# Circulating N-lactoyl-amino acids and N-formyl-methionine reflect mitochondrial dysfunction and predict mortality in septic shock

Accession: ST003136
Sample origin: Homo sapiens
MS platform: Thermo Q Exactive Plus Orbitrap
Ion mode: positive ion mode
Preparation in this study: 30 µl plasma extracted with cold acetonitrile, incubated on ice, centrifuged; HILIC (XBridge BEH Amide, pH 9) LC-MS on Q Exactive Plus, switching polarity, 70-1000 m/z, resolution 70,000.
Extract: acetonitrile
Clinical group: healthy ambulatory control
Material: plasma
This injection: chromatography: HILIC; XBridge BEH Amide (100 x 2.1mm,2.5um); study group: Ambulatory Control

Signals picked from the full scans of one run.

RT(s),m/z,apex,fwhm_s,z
329,534.824,9.2e4,12,-
329,212.956,7.0e4,8,-
330,753.829,3.6e5,5,-
330,265.035,2.2e5,5,-
330,854.815,2.1e5,5,-
330,793.762,1.6e5,5,-
330,434.849,1.4e5,14,-
330,121.916,1.2e5,9,-
330,136.071,7.6e4,9,-
331,221.933,9.0e5,6,-
331,461.895,6.3e5,6,-
331,689.888,6.0e5,5,-
331,559.873,5.6e5,6,-
331,207.978,5.4e5,5,-
331,77.927,5.4e5,14,-
331,756.838,5.0e5,6,-
331,692.899,4.9e5,5,-
331,112.896,4.8e5,14,-
331,698.796,4.3e5,5,-
331,321.908,4.2e5,5,-
331,172.973,3.4e5,5,-
331,684.878,3.4e5,5,-
331,136.995,3.1e5,8,-
331,109.917,3.0e5,13,-
331,464.887,3.0e5,5,-
331,368.926,2.9e5,6,-
331,660.838,2.9e5,5,-
331,796.773,2.8e5,6,-
331,695.785,2.7e5,7,-
331,79.990,2.6e5,15,-
331,758.838,2.6e5,6,-
331,600.819,2.5e5,5,-
331,365.916,2.1e5,7,-
331,270.950,2.0e5,6,-
331,700.795,1.8e5,5,-
331,466.904,1.8e5,5,-
331,286.957,1.8e5,9,-
331,166.964,1.8e5,5,-
331,657.828,1.7e5,5,-
331,348.957,1.6e5,5,-
331,176.797,1.4e5,12,-
331,599.808,1.4e5,6,-
331,634.784,1.3e5,8,-
331,359.845,1.2e5,5,-
331,368.908,1.2e5,5,-
331,79.925,8.1e4,12,-
332,292.970,1.0e6,5,-
332,690.898,9.6e5,5,-
332,592.921,8.7e5,5,-
332,491.934,8.6e5,5,-
332,494.944,7.6e5,5,-
332,395.955,7.5e5,5,-
332,401.856,7.4e5,7,-
332,390.947,7.3e5,5,-
332,297.979,7.0e5,5,-
332,398.965,6.9e5,5,-
332,719.925,6.6e5,5,-
332,136.947,6.4e5,13,-
332,300.988,6.1e5,5,-
332,366.911,5.7e5,5,-
332,324.918,5.5e5,5,-
332,136.931,4.7e5,12,-
332,306.889,4.7e5,6,-
332,502.843,4.6e5,5,-
332,591.910,4.2e5,5,-
332,594.920,4.1e5,5,-
332,121.923,4.0e5,14,-
332,406.864,4.0e5,5,-
332,303.879,3.9e5,7,-
332,499.833,3.9e5,5,-
332,562.863,3.8e5,5,-
332,586.901,3.6e5,5,-
332,226.941,2.8e5,5,-
332,363.901,2.7e5,5,-
332,518.874,2.6e5,5,-
332,420.897,2.5e5,5,-
332,488.924,2.4e5,5,-
332,406.845,2.3e5,5,-
332,98.926,2.2e5,16,-
332,559.853,2.2e5,5,-
332,504.841,2.1e5,5,-
332,362.855,2.0e5,6,-
332,234.898,1.6e5,12,-
332,504.822,1.6e5,5,-
332,368.889,1.4e5,5,-
332,755.827,1.4e5,5,-
332,662.817,1.3e5,5,-
332,602.818,1.3e5,5,-
332,180.878,1.2e5,13,-
332,506.820,8.3e4,7,-
334,140.918,1.7e5,16,-
334,244.902,9.5e4,12,-
335,209.987,1.1e6,6,-
335,138.920,9.8e5,16,-
335,213.006,8.1e5,5,-
335,343.981,8.1e5,5,-
335,152.022,7.9e5,5,-
335,175.050,7.2e5,5,-
335,176.868,6.2e5,14,-
335,138.934,2.4e5,12,-
335,136.951,2.1e5,6,-
335,136.953,2.0e5,12,-
335,136.917,1.9e5,12,-
335,430.794,1.9e5,14,-
335,248.002,1.8e5,5,-
335,629.806,1.7e5,12,-
335,114.893,1.5e5,15,-
335,178.865,1.2e5,13,-
336,227.949,4.5e5,5,-
336,412.764,4.0e5,7,-
336,336.853,3.6e5,14,-
336,136.888,3.5e5,14,-
336,234.840,2.5e5,10,-
336,670.717,1.8e5,5,-
336,203.139,1.5e5,8,-
336,476.763,1.2e5,6,-
336,176.902,1.1e5,12,-
336,234.798,9.2e4,10,-
337,298.045,9.1e5,3,-
337,116.030,4.8e5,5,-
337,278.830,2.9e5,9,-
337,396.022,2.6e5,5,-
337,414.744,2.4e5,7,-
337,182.946,1.3e5,6,-
338,314.787,1.0e6,10,-
338,118.061,9.5e5,6,-
338,232.842,9.1e5,12,-
338,276.832,8.2e5,12,-
338,175.108,8.0e5,6,-
338,288.075,6.1e5,5,-
338,361.173,5.7e5,5,-
338,294.095,5.5e5,5,-
338,210.122,5.0e5,5,-
338,178.951,4.8e5,6,-
338,376.788,4.8e5,9,-
338,326.031,3.9e5,5,-
338,316.785,3.4e5,9,-
338,332.050,2.5e5,5,-
338,378.786,2.4e5,7,-
338,205.085,2.2e5,6,-
338,152.038,1.9e5,8,-
338,251.019,1.9e5,6,-
338,370.754,1.6e5,7,-
338,254.930,1.1e5,5,-
338,416.741,1.0e5,6,-
339,151.144,8.0e5,3,-
339,233.933,7.6e5,5,-
339,293.954,4.2e5,5,-
339,213.064,3.4e5,6,-
339,476.744,2.4e5,7,-
339,576.700,1.8e5,7,-
339,638.699,1.6e5,6,-
339,201.066,1.6e5,5,-
339,126.022,1.1e5,6,-
339,514.700,9.8e4,5,-
339,478.742,7.2e4,7,-
339,81.045,7.2e4,6,-
340,163.110,8.5e5,5,-
340,246.237,6.9e5,5,-
340,355.012,6.2e5,5,-
340,103.039,4.9e5,5,-
340,111.148,4.7e5,6,-
340,237.181,2.9e5,5,-
340,392.967,2.8e5,5,-
340,84.044,2.3e5,6,-
340,338.832,2.3e5,10,-
340,207.918,1.8e5,5,-
340,146.081,6.9e4,6,-
342,170.093,7.4e5,12,-
342,102.091,4.9e5,6,-
342,118.086,4.8e5,7,-
342,124.087,1.4e5,4,-
342,199.001,1.3e5,8,-
342,298.814,1.2e5,6,-
343,144.102,7.8e5,4,-
343,83.060,5.0e5,5,-
344,78.046,9.8e5,7,-
344,291.128,9.4e5,6,-
344,246.033,7.5e5,5,-
344,125.021,6.1e5,9,-
344,98.058,5.7e5,5,-
344,464.953,5.1e5,6,-
344,282.071,4.8e5,6,-
344,244.960,3.3e5,7,-
344,187.113,2.1e5,7,-
345,554.942,1.0e6,9,-
345,637.990,9.5e5,5,-
345,473.984,9.3e5,5,-
345,301.990,9.2e5,5,-
345,635.983,9.2e5,7,-
345,471.976,9.0e5,3,-
345,546.955,8.9e5,9,-
345,553.980,8.5e5,5,-
345,328.035,7.9e5,7,-
345,105.028,7.7e5,6,-
345,776.990,6.7e5,9,-
345,301.035,6.7e5,7,-
345,587.957,6.6e5,9,-
345,546.475,5.8e5,6,-
345,105.003,5.4e5,6,-
